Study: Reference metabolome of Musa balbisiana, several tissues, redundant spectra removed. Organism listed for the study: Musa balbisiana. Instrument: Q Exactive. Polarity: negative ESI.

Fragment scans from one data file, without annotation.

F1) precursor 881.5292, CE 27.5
strong (>30%): 209.1181 277.2179 307.1922 325.2026
medium (5-30%): 61.9872 171.1023 253.0932 289.1810 543.2820 803.4948

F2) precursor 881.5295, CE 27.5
strong (>30%): 277.2178
medium (5-30%): 61.9871 209.1183 235.0826 253.0928 278.2215 289.1813 307.1919 325.2023 803.4968

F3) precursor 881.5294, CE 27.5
strong (>30%): 197.1180 277.2177 325.2026
medium (5-30%): 109.0652 211.1340 235.1338 253.0934 278.2206 307.1915 561.2952

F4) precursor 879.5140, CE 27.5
strong (>30%): 289.1815 293.2129 307.1923
medium (5-30%): 71.0127 195.1388 225.1132 253.0933 255.2330 294.2163 861.4865

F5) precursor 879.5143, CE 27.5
strong (>30%): 289.1815 293.2129 307.1921
medium (5-30%): 71.0127 191.1441 195.1389 209.1181 245.1915 253.0931 294.2162

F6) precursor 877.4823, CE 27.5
strong (>30%): 197.1182 255.2334 877.4820
medium (5-30%): 71.0127 89.0234 101.0235 179.1077
weak (<5%): 69.0334 113.0236 256.2372

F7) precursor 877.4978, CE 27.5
strong (>30%): 293.2130
medium (5-30%): 195.1389 223.1336 253.0931 275.2022 287.1660 294.2162 305.1766
weak (<5%): 71.0127 101.0235

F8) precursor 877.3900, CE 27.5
strong (>30%): 122.0604 152.0712 625.2680 877.3893
medium (5-30%): 71.0127 107.0368 134.0604 460.1888 593.2422 626.2711

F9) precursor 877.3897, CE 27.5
strong (>30%): 122.0604 152.0711 625.2678 877.3888
medium (5-30%): 71.0127 107.0367 134.0604 460.1881 593.2416 626.2710

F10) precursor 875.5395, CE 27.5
strong (>30%): 329.2339
medium (5-30%): 171.1023 211.1339 229.1446 330.2373
weak (<5%): 183.1387

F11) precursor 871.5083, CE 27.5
strong (>30%): 201.1131 327.2184
medium (5-30%): 113.0963 125.0964 127.1122 171.1024 213.1132 291.1974 309.2076 328.2219

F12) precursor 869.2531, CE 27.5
strong (>30%): 160.0161 175.0396
medium (5-30%): 61.9872 132.0210 134.0367 161.0210 176.0431 193.0504 693.2047 869.2507

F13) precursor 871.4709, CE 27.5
strong (>30%): 169.1229 871.4711
medium (5-30%): 71.0127 89.0233 101.0234 151.1122 213.1130 277.2179
weak (<5%): 85.0283 113.0236

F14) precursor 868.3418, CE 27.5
strong (>30%): 61.9872

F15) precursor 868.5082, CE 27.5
strong (>30%): 61.9872

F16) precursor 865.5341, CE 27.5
strong (>30%): 277.2177 309.2077
medium (5-30%): 80.9641 235.0823 253.0933 278.2212 291.1973
weak (<5%): 71.0126 97.0284 310.2111

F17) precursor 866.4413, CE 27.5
strong (>30%): 61.9872

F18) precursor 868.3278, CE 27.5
strong (>30%): 61.9872
medium (5-30%): 625.2678 643.2792
weak (<5%): 152.0712 685.2889

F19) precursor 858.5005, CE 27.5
strong (>30%): 175.0634 211.1338 219.0902 277.2178 300.1614 344.1871 858.5031
medium (5-30%): 318.1722 362.1986 598.2872

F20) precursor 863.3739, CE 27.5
strong (>30%): 122.0604 152.0711 625.2678
medium (5-30%): 71.0127 107.0368 134.0605 460.1887 593.2418 626.2711 863.3740

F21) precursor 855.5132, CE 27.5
strong (>30%): 291.1974 309.2078
medium (5-30%): 137.0965 171.1023 185.1180 197.1182 251.1657 253.0934 310.2112
weak (<5%): 71.0491

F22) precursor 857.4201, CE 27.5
strong (>30%): 69.0334 150.0680 671.4028
medium (5-30%): 97.0285 99.0078 179.1073 185.0088 479.3389 672.4065 857.4196

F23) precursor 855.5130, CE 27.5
strong (>30%): 197.1181 253.0933 291.1974 309.2078
medium (5-30%): 71.0491 111.0806 137.0965 171.1022 251.1656 310.2114

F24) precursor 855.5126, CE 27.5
strong (>30%): 171.1023 253.0932 291.1973 309.2077 327.2183
medium (5-30%): 71.0127 85.0284 197.1180 211.1339 229.1447

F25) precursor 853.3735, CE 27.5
strong (>30%): 71.0127 73.0284 99.0442 101.0235 113.0235 125.0236 161.0450 379.1616 429.2137
medium (5-30%): 235.1188

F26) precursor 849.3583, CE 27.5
strong (>30%): 122.0604 152.0711 625.2680
medium (5-30%): 71.0127 107.0368 134.0606 460.1879 593.2421 626.2712 849.3584

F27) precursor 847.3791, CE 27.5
strong (>30%): 122.0604 152.0711 625.2680 847.3787
medium (5-30%): 107.0367 134.0605 251.0827 460.1888 593.2407 626.2711

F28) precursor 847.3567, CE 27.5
strong (>30%): 59.0126 164.0474 179.0348 179.0709 201.0555 205.0869 231.1028 445.1877 563.2300 623.2512

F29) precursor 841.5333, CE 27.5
strong (>30%): 171.1022 309.2077
medium (5-30%): 69.0334 119.0858 137.0965 253.0933 291.1972 295.2284 310.2112
weak (<5%): 201.1129

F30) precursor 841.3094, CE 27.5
strong (>30%): 122.0604 152.0711 625.2679 643.2786 685.2893
medium (5-30%): 460.1889 611.2516 626.2709 644.2824 745.3116
